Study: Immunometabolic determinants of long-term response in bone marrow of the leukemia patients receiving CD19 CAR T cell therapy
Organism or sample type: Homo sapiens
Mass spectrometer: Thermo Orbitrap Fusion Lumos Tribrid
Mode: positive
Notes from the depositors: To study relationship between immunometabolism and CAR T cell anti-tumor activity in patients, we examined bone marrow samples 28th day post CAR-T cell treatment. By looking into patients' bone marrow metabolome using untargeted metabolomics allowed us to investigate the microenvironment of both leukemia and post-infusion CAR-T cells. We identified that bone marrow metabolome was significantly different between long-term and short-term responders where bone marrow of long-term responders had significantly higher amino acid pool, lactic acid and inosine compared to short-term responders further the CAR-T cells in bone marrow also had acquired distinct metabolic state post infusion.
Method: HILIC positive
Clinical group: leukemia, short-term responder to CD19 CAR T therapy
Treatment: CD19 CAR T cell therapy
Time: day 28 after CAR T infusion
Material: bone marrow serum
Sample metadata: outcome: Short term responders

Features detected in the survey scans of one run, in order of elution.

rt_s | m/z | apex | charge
3 | 194.1175 | 1.5e6 | -
3 | 244.1908 | 1.3e6 | -
3 | 209.1536 | 8.5e5 | 1
3 | 102.1277 | 7.7e5 | -
3 | 222.1126 | 5.8e5 | -
3 | 112.0757 | 5.6e5 | -
3 | 109.1011 | 5.0e5 | -
3 | 148.0968 | 4.9e5 | -
3 | 172.1332 | 4.6e5 | -
3 | 198.1852 | 4.4e5 | -
3 | 173.1325 | 3.8e5 | -
3 | 294.2064 | 3.2e5 | -
3 | 149.0597 | 3.1e5 | -
3 | 212.1645 | 3.1e5 | -
3 | 128.0706 | 2.9e5 | -
3 | 330.2639 | 2.8e5 | -
3 | 301.0895 | 2.8e5 | -
3 | 214.9875 | 2.6e5 | -
3 | 346.2770 | 2.5e5 | -
3 | 111.0804 | 2.4e5 | -
3 | 106.0862 | 2.3e5 | -
3 | 270.2425 | 2.2e5 | -
3 | 137.0961 | 2.2e5 | -
3 | 371.3155 | 2.2e5 | -
3 | 230.1751 | 2.1e5 | -
3 | 209.1171 | 2.0e5 | -
3 | 381.1710 | 2.0e5 | -
3 | 130.0862 | 1.9e5 | -
3 | 101.0597 | 1.8e5 | -
3 | 135.0804 | 1.8e5 | -
3 | 280.2635 | 1.8e5 | -
3 | 214.1801 | 1.7e5 | -
3 | 158.1539 | 1.7e5 | -
3 | 310.2014 | 1.6e5 | -
3 | 266.1385 | 1.7e6 | -
3 | 199.0012 | 5.1e5 | -
3 | 362.1573 | 4.0e5 | -
3 | 163.1481 | 2.4e5 | -
3 | 142.1227 | 2.0e5 | -
3 | 181.1587 | 1.8e5 | -
3 | 211.1693 | 1.7e5 | -
3 | 155.1066 | 1.6e5 | -
3 | 157.9746 | 1.5e5 | -
3 | 115.0947 | 1.5e5 | -
4 | 288.2535 | 1.8e6 | -
4 | 262.1441 | 7.4e5 | -
4 | 232.9982 | 3.1e5 | -
4 | 165.9829 | 2.2e5 | -
4 | 198.1488 | 2.0e5 | -
4 | 200.9966 | 1.9e5 | -
4 | 250.1783 | 1.9e5 | -
4 | 291.1261 | 1.8e5 | -
5 | 83.0603 | 1.7e6 | -
5 | 228.0198 | 6.0e5 | -
5 | 170.1175 | 3.1e5 | -
5 | 92.0369 | 2.6e5 | -
6 | 74.0964 | 1.5e6 | -
6 | 161.0709 | 2.3e5 | -
6 | 168.9825 | 3.4e5 | -
6 | 180.1020 | 1.5e5 | -
7 | 289.2569 | 3.3e5 | -
8 | 332.1492 | 1.8e5 | -
8 | 83.0603 | 1.8e6 | -
8 | 203.0620 | 3.9e5 | -
9 | 363.1802 | 2.0e5 | -
9 | 242.2116 | 1.9e5 | -
9 | 211.9971 | 1.6e5 | -
10 | 101.0709 | 6.7e5 | -
10 | 99.0553 | 4.2e5 | -
10 | 113.0709 | 4.0e5 | -
10 | 95.0604 | 2.5e5 | -
11 | 81.0447 | 6.6e5 | -
12 | 114.0913 | 1.0e6 | -
12 | 354.1522 | 1.6e5 | -
13 | 81.0447 | 5.2e5 | -
14 | 124.0869 | 1.5e6 | -
14 | 202.2165 | 3.4e5 | -
14 | 245.1363 | 2.0e5 | -
14 | 264.1381 | 1.7e5 | -
15 | 219.0571 | 3.1e5 | -
15 | 186.9953 | 2.0e5 | -
16 | 283.1751 | 2.2e5 | -
16 | 274.2740 | 1.9e5 | -
17 | 126.9720 | 1.6e5 | -
18 | 124.0869 | 1.5e6 | -
18 | 74.0964 | 1.4e6 | -
19 | 403.1363 | 2.1e5 | -
19 | 397.9628 | 1.8e5 | -
19 | 211.9971 | 1.7e5 | -
19 | 491.2830 | 1.7e5 | -
20 | 264.1465 | 4.3e5 | -
20 | 279.1420 | 4.8e5 | -
21 | 208.9986 | 2.8e5 | -
21 | 114.0913 | 1.1e6 | -
22 | 356.1679 | 3.9e5 | -
22 | 210.0091 | 3.6e5 | -
22 | 308.2796 | 3.4e5 | -
22 | 537.1912 | 2.8e5 | -
22 | 254.0179 | 2.3e5 | -
22 | 207.1240 | 2.3e5 | -
22 | 247.0884 | 1.9e5 | -
23 | 149.0961 | 1.6e6 | -
23 | 124.0869 | 1.4e6 | -
23 | 234.1490 | 2.0e5 | -
24 | 250.0253 | 5.1e5 | -
24 | 310.9184 | 2.1e5 | -
25 | 266.1653 | 9.0e5 | -
25 | 178.2898 | 3.2e5 | -
25 | 396.1990 | 1.7e5 | -
26 | 490.2797 | 4.8e5 | -
26 | 111.0553 | 1.6e5 | -
27 | 264.1762 | 4.9e5 | -
27 | 353.3244 | 1.7e5 | -
27 | 338.1575 | 3.5e5 | -
28 | 74.0964 | 1.4e6 | -
29 | 114.0913 | 1.1e6 | -
29 | 250.1439 | 2.0e5 | -
29 | 296.1317 | 1.9e5 | -
30 | 195.1226 | 1.2e6 | -
30 | 104.9923 | 4.7e5 | -
30 | 158.9640 | 4.3e5 | -
30 | 186.9939 | 2.9e5 | -
31 | 178.2883 | 2.9e5 | -
31 | 322.9701 | 2.5e5 | -
32 | 121.0648 | 4.2e5 | -
32 | 150.0994 | 2.2e5 | -
32 | 211.9932 | 4.5e5 | -
32 | 179.1179 | 1.9e5 | -
33 | 165.1134 | 3.9e5 | -
33 | 218.1540 | 2.7e5 | -
33 | 156.1383 | 2.5e5 | -
34 | 178.2900 | 2.0e5 | -
35 | 277.1545 | 1.7e5 | -
35 | 97.0396 | 4.8e5 | -
35 | 169.9660 | 1.6e5 | -
36 | 147.0553 | 6.0e5 | -
36 | 137.0709 | 1.9e5 | -
37 | 238.1439 | 6.0e5 | -
37 | 123.0998 | 4.9e5 | -
37 | 151.0965 | 3.8e5 | -
37 | 268.9982 | 3.5e5 | -
37 | 261.1311 | 2.3e5 | -
37 | 186.9953 | 2.1e5 | -
38 | 102.1277 | 7.2e5 | -
38 | 139.1230 | 5.9e5 | -
38 | 146.9804 | 3.1e5 | -
38 | 322.2952 | 2.5e5 | -
38 | 214.1437 | 2.0e5 | -
39 | 114.0913 | 1.1e6 | -
39 | 230.1400 | 3.2e5 | -
40 | 533.2545 | 7.6e5 | -
41 | 253.0205 | 9.2e5 | -
41 | 264.1381 | 1.8e5 | -
42 | 230.0041 | 1.9e5 | -
42 | 534.2566 | 1.8e5 | -
43 | 220.1333 | 5.6e5 | -
43 | 171.1492 | 4.3e5 | -
43 | 339.9658 | 2.4e5 | -
44 | 147.0440 | 5.6e5 | -
44 | 264.1429 | 4.8e5 | 1
44 | 166.0975 | 4.4e5 | -
44 | 156.1131 | 4.1e5 | -
44 | 402.1467 | 1.8e5 | -
44 | 178.2880 | 3.9e5 | -
44 | 249.1598 | 2.6e5 | -
44 | 205.1336 | 2.2e5 | -
44 | 193.0064 | 1.6e5 | -
45 | 178.2902 | 3.2e5 | -
45 | 429.3725 | 6.3e5 | 1
45 | 491.2910 | 2.1e5 | 1
46 | 124.0869 | 1.5e6 | -
46 | 102.1277 | 7.4e5 | -
46 | 287.0913 | 2.0e5 | -
46 | 186.9953 | 1.8e5 | -
47 | 74.0964 | 1.5e6 | -
47 | 167.0702 | 3.1e5 | -
47 | 303.0323 | 2.7e5 | -
47 | 247.0271 | 2.5e5 | -
47 | 121.0284 | 1.7e5 | -
47 | 254.1079 | 1.6e5 | -
47 | 139.0390 | 1.5e5 | -
48 | 222.0432 | 7.7e5 | -
48 | 256.0299 | 6.5e5 | -
48 | 128.1069 | 4.9e5 | -
48 | 242.0143 | 3.1e5 | -
48 | 239.0697 | 2.3e5 | -
48 | 153.0547 | 2.2e5 | -
48 | 179.1067 | 1.6e5 | -
49 | 145.0648 | 1.0e6 | -
49 | 380.1161 | 7.0e5 | 1
49 | 250.0381 | 5.3e5 | -
49 | 162.0913 | 5.0e5 | -
49 | 463.0611 | 4.7e5 | -
49 | 271.0600 | 3.6e5 | -
49 | 208.0274 | 3.4e5 | -
50 | 124.0869 | 1.5e6 | -
50 | 242.0482 | 1.1e6 | -
50 | 220.0638 | 8.3e5 | -
50 | 237.0905 | 8.2e5 | -
50 | 337.0377 | 1.5e6 | -
50 | 419.2344 | 1.0e6 | -
50 | 144.9822 | 7.0e5 | -
50 | 148.0757 | 1.8e5 | -
51 | 152.0706 | 1.0e6 | 1
51 | 633.1560 | 6.1e5 | -
51 | 232.0276 | 5.9e5 | -
53 | 680.4797 | 1.8e6 | 1
53 | 536.1650 | 8.1e5 | -
53 | 610.1840 | 7.9e5 | -
53 | 636.5560 | 3.4e5 | -
53 | 503.0005 | 2.4e5 | -
53 | 380.0129 | 2.1e5 | -
53 | 366.3218 | 1.8e5 | -
53 | 337.2739 | 1.1e6 | -
53 | 637.3049 | 1.1e6 | 1
53 | 413.2535 | 1.0e6 | -
53 | 654.3317 | 7.7e5 | -
53 | 359.0284 | 5.4e5 | -
53 | 259.0296 | 4.0e5 | -
53 | 320.9509 | 3.0e5 | -
53 | 341.0177 | 2.8e5 | -
53 | 256.3000 | 2.6e5 | -
53 | 383.3308 | 2.6e5 | -
53 | 311.2581 | 1.5e5 | -
54 | 519.1383 | 1.5e6 | 1
54 | 250.0559 | 1.4e6 | -
54 | 373.0804 | 1.2e6 | 1
54 | 225.0430 | 1.2e6 | -
54 | 250.0382 | 1.1e6 | -
54 | 327.0931 | 7.9e5 | -
54 | 375.0956 | 7.4e5 | -
54 | 473.3176 | 6.5e5 | -
54 | 123.0263 | 5.5e5 | -
54 | 332.8718 | 5.5e5 | 3
54 | 503.1076 | 5.4e5 | -
54 | 285.0100 | 5.1e5 | -
54 | 382.0443 | 4.6e5 | -
54 | 350.1086 | 4.1e5 | -
54 | 399.0075 | 4.0e5 | -
54 | 504.1084 | 3.3e5 | -
54 | 561.1492 | 2.7e5 | -
54 | 114.0733 | 2.6e5 | -
54 | 291.9942 | 2.6e5 | -
54 | 232.9857 | 2.2e5 | -
54 | 427.1274 | 2.0e5 | -
54 | 266.9987 | 2.0e5 | -
54 | 415.0368 | 1.5e5 | -
54 | 457.1199 | 1.4e6 | 1
54 | 74.0964 | 1.3e6 | -
54 | 282.0510 | 1.1e6 | -
54 | 264.0901 | 9.5e5 | -
54 | 283.0480 | 8.8e5 | -
54 | 416.3647 | 8.4e5 | -
54 | 207.0319 | 6.1e5 | -
54 | 352.3058 | 5.5e5 | -
54 | 283.0305 | 5.4e5 | -
54 | 230.0120 | 5.1e5 | -
54 | 309.0827 | 4.5e5 | -
54 | 549.1493 | 4.0e5 | -
54 | 190.0714 | 3.9e5 | -
54 | 217.1047 | 3.5e5 | -
54 | 174.0402 | 3.4e5 | -
54 | 432.3554 | 2.5e5 | -
54 | 191.0553 | 2.5e5 | -
54 | 213.1131 | 2.0e5 | -
54 | 300.2019 | 1.8e5 | -
54 | 222.1490 | 1.6e5 | -
55 | 375.2374 | 1.0e6 | -
55 | 570.4403 | 7.5e5 | -
55 | 566.4109 | 7.3e5 | -
55 | 475.1304 | 7.3e5 | 1
55 | 353.0324 | 4.8e5 | -
55 | 487.1302 | 4.0e5 | -
55 | 444.3835 | 3.6e5 | -
55 | 468.3894 | 3.0e5 | -
55 | 391.2844 | 2.2e5 | -
55 | 427.3570 | 9.6e5 | -
55 | 343.2477 | 9.0e5 | -
55 | 165.0910 | 8.4e5 | -
55 | 191.0703 | 4.4e5 | -
55 | 283.2269 | 3.2e5 | -
55 | 395.2062 | 3.0e5 | -
55 | 335.2581 | 2.2e5 | -
55 | 163.0753 | 2.1e5 | -
55 | 279.1589 | 1.9e5 | -
56 | 436.1157 | 1.4e6 | -
56 | 324.2745 | 9.1e5 | -
56 | 382.3163 | 8.0e5 | -
56 | 303.2319 | 5.6e5 | -
56 | 321.2425 | 4.8e5 | -
56 | 307.2270 | 3.8e5 | -
56 | 413.1120 | 3.2e5 | -
56 | 259.1694 | 3.1e5 | -
56 | 324.2020 | 2.9e5 | -
56 | 263.2007 | 2.6e5 | -
56 | 413.2172 | 2.4e5 | -
56 | 344.2270 | 2.3e5 | -
56 | 438.3419 | 2.1e5 | -
56 | 247.0272 | 2.1e5 | -
56 | 333.2428 | 1.8e5 | -
56 | 244.1908 | 1.7e6 | -
56 | 424.3271 | 1.6e6 | 1
56 | 468.3528 | 1.1e6 | -
56 | 482.3684 | 9.8e5 | 1
56 | 227.1643 | 9.0e5 | -
56 | 191.1431 | 7.6e5 | -
56 | 173.1325 | 7.1e5 | -
56 | 322.2224 | 6.3e5 | -
56 | 366.2486 | 5.7e5 | -
56 | 208.1696 | 5.6e5 | -
56 | 251.1643 | 5.2e5 | -
56 | 237.1850 | 4.5e5 | -
56 | 235.1694 | 4.4e5 | -
56 | 147.0804 | 4.3e5 | -
56 | 279.1956 | 4.3e5 | -
56 | 556.4415 | 4.2e5 | -
56 | 255.1957 | 4.2e5 | -
56 | 253.1798 | 4.0e5 | -
56 | 229.1993 | 3.9e5 | -
56 | 540.4107 | 3.9e5 | -
56 | 193.1587 | 3.7e5 | -
56 | 239.1643 | 3.6e5 | -
56 | 380.3005 | 3.2e5 | -
56 | 295.1908 | 3.0e5 | -
56 | 221.1537 | 3.0e5 | -
56 | 328.1097 | 2.9e5 | -
56 | 309.2066 | 2.6e5 | -
56 | 219.1746 | 2.6e5 | -
56 | 379.1748 | 2.6e5 | -
56 | 283.0786 | 2.4e5 | -
56 | 205.1223 | 2.4e5 | -
56 | 179.1067 | 2.2e5 | -
56 | 150.0550 | 2.2e5 | -
57 | 600.4680 | 1.6e6 | -
57 | 410.3115 | 1.6e6 | -
57 | 435.3832 | 1.5e6 | -
57 | 95.0855 | 1.4e6 | -
57 | 440.3581 | 1.2e6 | -
57 | 417.3724 | 1.1e6 | -
57 | 219.1592 | 9.0e5 | -
57 | 437.3988 | 8.6e5 | -
57 | 233.1749 | 8.5e5 | -
57 | 462.3942 | 7.7e5 | -
57 | 512.3791 | 6.9e5 | 1
57 | 236.1855 | 6.8e5 | -
57 | 498.3997 | 6.2e5 | -
57 | 352.2330 | 6.2e5 | -
57 | 232.0062 | 5.7e5 | -
57 | 198.1852 | 5.6e5 | -
57 | 163.0390 | 5.5e5 | -
57 | 291.1952 | 4.8e5 | -
57 | 336.3109 | 4.4e5 | -
57 | 211.1329 | 3.3e5 | -
57 | 181.1224 | 3.1e5 | -
57 | 305.2688 | 3.1e5 | -
57 | 306.2278 | 3.1e5 | -
57 | 207.1380 | 3.1e5 | -
57 | 263.1641 | 3.0e5 | -
57 | 237.1486 | 2.9e5 | -
57 | 364.2693 | 2.8e5 | -
57 | 137.0961 | 2.6e5 | -
57 | 139.0755 | 2.3e5 | -
57 | 537.1911 | 2.1e5 | -
58 | 396.2954 | 1.3e6 | -
58 | 454.3376 | 1.1e6 | -
58 | 352.3209 | 1.1e6 | -
58 | 338.2537 | 1.1e6 | -
58 | 280.2119 | 9.6e5 | -
58 | 453.3945 | 6.4e5 | -
58 | 380.3370 | 5.4e5 | -
58 | 354.3367 | 4.7e5 | -
58 | 394.3525 | 4.4e5 | -
58 | 319.2843 | 4.0e5 | -
58 | 109.0648 | 3.8e5 | -
58 | 284.2948 | 3.4e5 | -
58 | 381.2978 | 1.6e6 | -
58 | 688.5202 | 1.4e6 | -
58 | 438.3061 | 4.4e5 | -
59 | 411.3835 | 9.2e5 | -
59 | 252.2170 | 7.8e5 | -
59 | 614.4471 | 7.4e5 | -
59 | 438.3791 | 5.9e5 | -
59 | 557.4116 | 1.8e6 | -
59 | 732.5462 | 1.7e6 | -
59 | 506.3793 | 1.5e6 | 2
59 | 410.1179 | 1.3e6 | -
59 | 89.0597 | 1.0e6 | -
59 | 296.2433 | 9.5e5 | -
59 | 336.3263 | 9.2e5 | -
59 | 437.3625 | 8.8e5 | -
59 | 381.1363 | 8.5e5 | -
59 | 500.2434 | 8.1e5 | -
59 | 409.3676 | 8.0e5 | -
59 | 407.3520 | 6.6e5 | -
59 | 239.2008 | 6.5e5 | -
59 | 439.3787 | 6.5e5 | -
59 | 393.3361 | 4.8e5 | -
59 | 110.0600 | 4.7e5 | -
60 | 579.4266 | 1.6e6 | -
60 | 315.1341 | 1.5e6 | -
